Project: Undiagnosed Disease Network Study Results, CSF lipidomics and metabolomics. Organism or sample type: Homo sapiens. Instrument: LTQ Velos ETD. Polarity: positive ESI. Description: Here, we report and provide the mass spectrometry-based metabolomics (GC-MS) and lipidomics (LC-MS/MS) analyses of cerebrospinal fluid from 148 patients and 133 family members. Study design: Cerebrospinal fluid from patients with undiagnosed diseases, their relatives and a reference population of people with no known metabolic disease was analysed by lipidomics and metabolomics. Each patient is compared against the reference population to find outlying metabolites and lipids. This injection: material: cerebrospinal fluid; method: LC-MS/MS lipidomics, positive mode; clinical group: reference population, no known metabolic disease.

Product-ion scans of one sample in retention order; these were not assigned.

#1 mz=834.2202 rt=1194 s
{"peaks": [[775.5313,58],[774.5149,220],[651.5267,260],[650.5203,1000],[649.5182,123],[629.5525,102],[628.5395,325],[627.5386,73],[593.6967,40],[240.1363,42],[184.0735,669],[146.9818,868]]}

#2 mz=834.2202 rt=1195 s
{"peaks": [[817.1407,269],[785.2186,43],[775.5993,380],[774.6409,1000],[773.7244,126],[743.2540,43],[651.6429,42],[650.6356,166],[184.1896,44]]}

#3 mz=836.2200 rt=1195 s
{"peaks": [[643.9347,44],[520.0034,44],[465.1057,44],[184.0735,1000]]}

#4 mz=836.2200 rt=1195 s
{"peaks": [[819.1746,1000],[818.4594,194],[803.1307,87],[801.2151,54],[787.1290,100],[777.5858,148],[776.3599,282],[728.9867,138],[713.1790,76],[652.4985,45],[184.0817,154]]}

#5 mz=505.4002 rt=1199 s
{"peaks": [[497.0596,1000],[488.3372,543],[487.4722,889],[470.2802,162],[469.2935,131],[461.3028,184],[447.3266,296],[445.3411,423],[431.2922,145],[421.1703,126],[417.1038,149],[283.0024,394],[282.1292,177],[281.1202,185]]}

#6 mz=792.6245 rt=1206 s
{"peaks": [[478.3295,162],[280.2642,74],[262.2532,709],[250.2538,61],[184.0735,1000],[104.1069,140]]}

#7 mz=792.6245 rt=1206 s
{"peaks": [[774.7418,671],[762.4723,42],[757.6018,84],[756.6276,272],[734.6584,451],[733.5850,583],[651.5756,93],[630.6993,338],[614.7409,97],[612.6724,1000],[478.3973,426],[264.3270,42],[262.2693,420],[184.0563,268]]}

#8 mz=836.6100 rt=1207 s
{"peaks": [[836.6224,186],[580.2383,84],[579.2501,52],[479.2907,42],[478.3210,52],[186.0106,40],[185.0453,156],[184.0235,1000]]}

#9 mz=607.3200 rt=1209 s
{"peaks": [[607.3232,1000],[550.2563,84],[494.1944,114],[344.0901,86],[343.0865,90],[336.1809,84],[298.1289,141],[297.1254,124],[281.1206,179],[280.1182,713],[279.1148,696],[241.0630,87],[224.0555,99],[223.0523,155]]}

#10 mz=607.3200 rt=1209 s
{"peaks": [[551.2189,369],[550.2368,796],[495.1642,247],[494.1774,735],[354.1851,210],[336.1742,394],[335.1653,240],[298.0909,304],[297.0802,287],[280.0822,929],[279.0894,1000],[242.0829,224],[241.0182,334],[223.0533,244]]}

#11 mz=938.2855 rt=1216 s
{"peaks": [[429.0901,79],[359.0289,332],[355.0699,1000],[341.0179,490],[299.0623,224],[285.0104,392],[281.0518,366],[266.9991,209],[237.0799,715],[225.0435,116],[223.0640,124],[221.0846,95],[207.0315,64],[149.0449,158]]}

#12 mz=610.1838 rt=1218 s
{"peaks": [[415.0380,104],[400.9856,156],[355.0708,1000],[299.0625,120],[285.0106,202],[281.0521,209],[266.9998,121],[239.0957,78],[221.0850,328],[149.0453,141],[147.0661,49]]}

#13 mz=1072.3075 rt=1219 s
{"peaks": [[1038.0688,1000],[1036.3021,82],[1022.3126,70],[800.1581,42],[577.3580,75],[504.1971,132],[430.0928,70],[429.1738,107],[356.1323,118],[355.0388,169],[285.0525,52],[281.1300,68]]}

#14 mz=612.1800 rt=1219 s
{"peaks": [[417.0351,115],[402.9826,184],[357.0683,1000],[356.0711,363],[355.0703,536],[287.0070,127],[285.0102,165],[283.0487,148],[281.0516,163],[266.9990,109],[223.0811,137],[222.0850,98],[221.0846,337],[149.0451,185]]}

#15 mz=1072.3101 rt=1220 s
{"peaks": [[1037.3130,1000],[1036.4213,485],[1020.7631,138],[593.1085,94],[577.2662,133],[503.0671,450],[445.1089,225],[429.1274,379],[371.0917,149],[355.1215,447],[340.9094,257],[284.9190,67],[281.0821,174],[269.0423,63]]}

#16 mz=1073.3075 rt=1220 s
{"peaks": [[1040.3892,1000],[1039.7360,423],[1027.7858,151],[875.6201,108],[578.2042,354],[498.3707,202],[432.1357,102],[429.1328,314],[421.2831,122],[357.2934,255],[356.1505,285],[342.1636,250],[340.9183,109],[282.2731,204]]}

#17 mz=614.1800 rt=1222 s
{"peaks": [[404.9817,162],[402.9832,129],[359.0659,615],[358.0685,438],[357.0683,1000],[356.0714,286],[355.0702,222],[301.0594,122],[287.0073,198],[283.0493,189],[223.0811,279],[222.0848,121],[221.0846,220],[149.0450,186]]}

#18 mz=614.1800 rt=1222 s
{"peaks": [[597.0920,95],[581.1473,134],[373.0956,56],[359.0533,668],[358.0646,506],[357.0916,1000],[356.0879,242],[355.0964,190],[283.1113,58],[223.0825,49]]}

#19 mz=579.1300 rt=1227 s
{"peaks": [[571.1804,1000],[562.3846,358],[561.5367,833],[560.7858,804],[557.8821,438],[528.4015,444],[523.4551,530],[491.2444,389],[417.0675,610],[412.8584,814],[356.8765,585],[355.1948,280],[301.2328,486],[246.2667,281]]}

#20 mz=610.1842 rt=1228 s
{"peaks": [[418.9962,43],[415.0376,103],[400.9853,154],[355.0706,1000],[299.0623,116],[285.0103,203],[281.0518,216],[266.9996,121],[239.0956,80],[221.0848,313],[149.0452,137],[147.0659,56]]}

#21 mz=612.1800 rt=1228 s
{"peaks": [[417.0345,134],[402.9826,188],[357.0682,1000],[356.0711,378],[355.0702,632],[287.0070,139],[285.0103,188],[283.0485,130],[281.0514,192],[266.9994,97],[223.0807,135],[222.0857,96],[221.0845,344],[149.0450,194]]}

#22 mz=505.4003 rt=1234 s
{"peaks": [[497.4201,123],[496.7225,742],[490.2243,109],[488.4807,434],[487.5428,984],[469.6849,134],[449.3661,155],[448.3590,106],[447.3977,1000],[446.1900,124],[445.2887,328],[443.6568,106],[411.4209,260],[383.2859,115]]}

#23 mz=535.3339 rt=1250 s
{"peaks": [[479.2937,656],[441.3274,1000],[423.1959,57],[385.2035,201],[329.1720,958],[291.0813,197],[273.1116,129],[235.0637,80]]}

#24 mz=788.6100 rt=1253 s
{"peaks": [[186.0135,85],[184.9936,235],[184.0028,1000]]}

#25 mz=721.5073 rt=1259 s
{"peaks": [[704.5479,617],[685.4455,307],[663.7380,1000],[661.4517,304],[654.1949,614],[653.4251,475],[623.5978,367],[619.6276,359],[597.6564,341],[591.2267,700],[575.6366,501],[255.2336,369],[185.2084,289],[184.0372,965]]}

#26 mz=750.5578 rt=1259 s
{"peaks": [[186.0781,90],[185.0771,259],[184.0735,1000]]}

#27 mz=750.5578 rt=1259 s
{"peaks": [[732.7175,57],[664.4357,53],[663.4928,234],[626.6740,200],[625.5972,137],[364.2229,40],[186.0962,46],[185.1471,204],[184.0982,1000]]}

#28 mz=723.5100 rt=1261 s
{"peaks": [[706.5695,101],[705.5429,180],[664.4425,1000],[663.4868,559],[599.5712,89]]}

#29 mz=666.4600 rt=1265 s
{"peaks": [[610.4020,280],[609.3983,58],[554.3387,819],[553.3362,511],[552.3350,86],[498.2763,1000],[497.2733,843],[496.2706,289],[442.2144,68],[441.2103,88],[440.2062,61]]}

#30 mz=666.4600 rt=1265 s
{"peaks": [[610.3641,1000],[609.4420,326],[554.2878,104],[553.3165,64]]}

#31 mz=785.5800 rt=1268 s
{"peaks": [[767.5481,553],[749.5741,178],[721.6136,1000],[703.6202,256],[603.5508,95],[533.2693,378],[515.2836,185],[497.2521,48],[469.2963,108],[451.2890,55]]}

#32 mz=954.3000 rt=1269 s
{"peaks": [[891.2726,1000],[890.6218,468],[872.7016,108],[834.6370,241],[796.7426,115],[766.6493,199],[445.1801,107],[431.1336,291],[430.1165,288],[429.0467,467],[371.0925,110],[357.1162,141],[356.1465,206],[355.0438,323]]}

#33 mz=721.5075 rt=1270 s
{"peaks": [[703.4444,89],[663.3671,62],[661.5577,85],[619.3085,52],[603.6530,141],[470.0251,52],[469.3649,62],[421.4926,50],[283.3082,53],[185.1503,192],[184.0756,1000]]}

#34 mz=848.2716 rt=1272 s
{"peaks": [[429.0883,95],[371.0998,54],[359.0288,247],[355.0701,1000],[341.0179,386],[299.0621,190],[285.0103,290],[281.0514,298],[266.9989,131],[225.0438,84],[223.0638,130],[185.0771,65],[184.0733,677],[149.0442,83]]}

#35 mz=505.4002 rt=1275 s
{"peaks": [[505.4069,1000],[496.9568,362],[488.3889,270],[487.2851,327],[474.8819,66],[446.9623,295],[445.1823,66],[431.2354,52],[349.1099,46],[283.0126,57],[267.0951,39],[266.1700,41],[253.1282,41],[179.2249,39]]}

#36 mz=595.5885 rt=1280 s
{"peaks": [[537.5367,267],[410.3124,74],[388.0616,55],[299.3064,775],[296.2939,134],[282.2797,1000],[281.2957,435],[241.7965,66],[204.8815,60],[133.8355,61],[129.9780,61]]}

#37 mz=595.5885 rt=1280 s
{"peaks": [[595.5821,298],[578.3035,53],[577.4510,176],[537.4575,1000],[535.3157,56]]}

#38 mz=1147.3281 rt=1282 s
{"peaks": [[1130.2557,78],[1113.4156,1000],[1112.6289,206],[1111.8038,186],[1096.9952,94],[827.8063,110],[505.3040,97],[431.1537,154],[430.0911,191],[429.1339,302],[371.1552,95],[356.3299,76],[355.1355,116],[341.1078,108]]}

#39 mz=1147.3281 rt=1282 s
{"peaks": [[1112.3307,1000],[1111.3896,354],[827.6304,96],[650.7778,53],[504.0844,124],[503.1763,201],[445.2924,81],[430.1600,93],[429.0786,468],[372.0921,119],[356.0941,128],[355.1524,343],[340.9293,88],[325.0046,68]]}

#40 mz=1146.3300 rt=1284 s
{"peaks": [[1111.1241,1000],[1109.8196,86],[577.0079,46],[503.1296,143],[445.1687,68],[429.1811,314],[371.1594,82],[358.8492,46],[355.0817,335],[341.0381,82],[299.0430,52],[281.0315,73]]}

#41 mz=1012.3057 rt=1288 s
{"peaks": [[429.0894,124],[415.0360,96],[359.0294,343],[355.0705,1000],[341.0182,586],[299.0622,226],[285.0102,425],[281.0516,449],[266.9995,239],[237.0797,732],[225.0430,132],[223.0640,122],[221.0846,117],[149.0450,188]]}

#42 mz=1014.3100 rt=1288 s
{"peaks": [[359.0291,359],[357.0684,500],[356.0693,307],[355.0706,1000],[343.0186,230],[342.0200,229],[341.0178,576],[299.0614,291],[285.0107,461],[281.0512,512],[266.9992,233],[238.0809,240],[237.0796,962],[149.0456,309]]}

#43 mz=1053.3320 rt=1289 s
{"peaks": [[1037.9255,255],[996.4545,1000],[994.6225,157],[990.7448,179],[963.4397,211],[842.1238,183],[610.0870,57],[590.2695,123],[503.1906,197],[492.1679,130],[365.9164,218],[362.7590,62],[321.0339,78]]}

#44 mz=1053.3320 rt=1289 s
{"peaks": [[1036.7712,448],[1035.6425,1000],[1034.9307,671],[1010.7456,315],[1009.4341,277],[995.3369,513],[993.4436,742],[968.6119,574],[932.7790,285],[855.1068,337],[829.4655,344],[769.6864,401],[621.2618,432],[453.4142,329]]}

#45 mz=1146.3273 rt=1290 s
{"peaks": [[1113.4662,881],[1112.6616,545],[1111.2068,275],[1104.3752,264],[1097.2207,1000],[960.4417,161],[895.5242,238],[891.4114,179],[827.7672,551],[578.2620,172],[429.9974,676],[429.0273,318],[360.1283,267],[341.0113,363]]}

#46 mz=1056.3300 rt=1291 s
{"peaks": [[1026.8027,708],[1014.7210,665],[1006.7292,618],[998.6712,1000],[996.9272,775],[996.1465,285],[971.6230,823],[870.8675,520],[855.7203,288],[823.0521,396],[716.3038,382],[690.4529,309],[612.4291,308],[581.3278,365]]}

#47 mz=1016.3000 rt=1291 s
{"peaks": [[361.0282,273],[359.0315,305],[357.0672,979],[356.0699,672],[355.0701,1000],[343.0163,440],[341.0182,434],[287.0070,346],[285.0079,440],[283.0493,370],[281.0504,294],[239.0768,412],[237.0798,894],[149.0441,302]]}

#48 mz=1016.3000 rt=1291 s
{"peaks": [[981.4443,285],[967.2633,1000],[966.2079,300],[506.1568,145],[505.1433,291],[504.1514,183],[432.1545,152],[431.1388,336],[430.1172,120],[429.1230,153],[357.0343,134],[356.1228,149],[355.1562,126],[281.0883,123]]}

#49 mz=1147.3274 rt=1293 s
{"peaks": [[1138.2148,211],[1119.8274,1000],[1112.2079,171],[1111.3140,430],[905.5266,204],[845.0948,498],[445.0585,348],[429.9595,469],[356.0379,181],[355.0618,464],[342.0028,180],[341.1644,189],[282.1544,225],[269.3021,328]]}

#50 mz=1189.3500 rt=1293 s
{"peaks": [[1171.9283,1000],[1157.8026,415],[1153.1458,580],[1145.9263,593],[1130.9827,631],[1128.9027,600],[1121.5317,551],[1106.7454,400],[1104.8556,654],[1073.5936,393],[1044.8766,476],[988.7320,625],[933.4553,248],[863.6666,278]]}

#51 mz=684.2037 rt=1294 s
{"peaks": [[429.0897,373],[400.9854,154],[359.0294,603],[355.0707,628],[341.0186,1000],[299.0623,105],[285.0104,153],[281.0518,189],[266.9996,95],[239.0956,110],[225.0434,237],[221.0849,424],[207.0329,94],[149.0452,243]]}

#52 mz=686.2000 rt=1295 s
{"peaks": [[431.0875,459],[361.0267,644],[360.0294,341],[359.0292,626],[357.0684,627],[356.0716,350],[355.0703,613],[343.0162,1000],[342.0187,625],[341.0182,956],[281.0515,250],[225.0432,396],[221.0847,701],[149.0450,479]]}

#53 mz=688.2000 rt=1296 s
{"peaks": [[431.0877,312],[362.0268,255],[361.0269,594],[360.0293,252],[358.0685,293],[357.0683,611],[345.0141,335],[344.0165,435],[343.0164,1000],[342.0190,394],[341.0183,351],[223.0809,302],[221.0849,406],[149.0451,342]]}

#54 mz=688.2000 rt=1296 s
{"peaks": [[433.0640,812],[432.0920,627],[431.0942,1000],[430.1180,314],[429.0981,156],[359.0646,107],[358.0476,96],[357.0644,202],[356.0728,73],[355.0809,72],[344.9845,65],[344.0146,54],[343.0215,142],[342.0203,46]]}

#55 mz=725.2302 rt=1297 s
{"peaks": [[708.4997,109],[707.3122,220],[682.5662,528],[681.5103,1000],[563.7306,95],[562.5883,143],[546.8238,44],[545.6608,224],[544.5753,434],[441.3533,48],[386.4465,46],[311.3563,288],[264.2790,142]]}

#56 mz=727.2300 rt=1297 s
{"peaks": [[710.6091,1000],[709.8339,238],[709.2157,329],[683.6058,546],[680.5209,183],[667.2878,361],[611.6103,185],[610.9713,260],[594.3047,227],[563.6706,271],[553.4532,160],[451.4359,182],[379.2214,146],[313.2435,144]]}

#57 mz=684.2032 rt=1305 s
{"peaks": [[429.0895,354],[400.9856,129],[359.0292,602],[355.0705,608],[341.0185,1000],[299.0620,103],[285.0101,140],[281.0518,167],[239.0956,109],[225.0433,232],[221.0848,406],[207.0326,89],[149.0451,242],[147.0658,85]]}

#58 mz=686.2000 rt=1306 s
{"peaks": [[431.0875,552],[361.0266,615],[360.0288,325],[359.0284,510],[357.0681,686],[356.0716,256],[355.0702,481],[343.0162,1000],[342.0186,451],[341.0184,969],[281.0514,236],[225.0432,410],[221.0847,718],[149.0451,439]]}

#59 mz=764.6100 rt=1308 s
{"peaks": [[186.0476,84],[185.0476,254],[184.0565,1000]]}

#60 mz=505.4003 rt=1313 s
{"peaks": [[493.9275,246],[482.1527,276],[447.2884,1000],[445.2780,263],[330.0759,236],[317.8483,270],[294.2517,385],[278.0378,218],[191.0113,233],[163.0150,305],[128.0118,251],[120.0394,222],[107.1038,263]]}
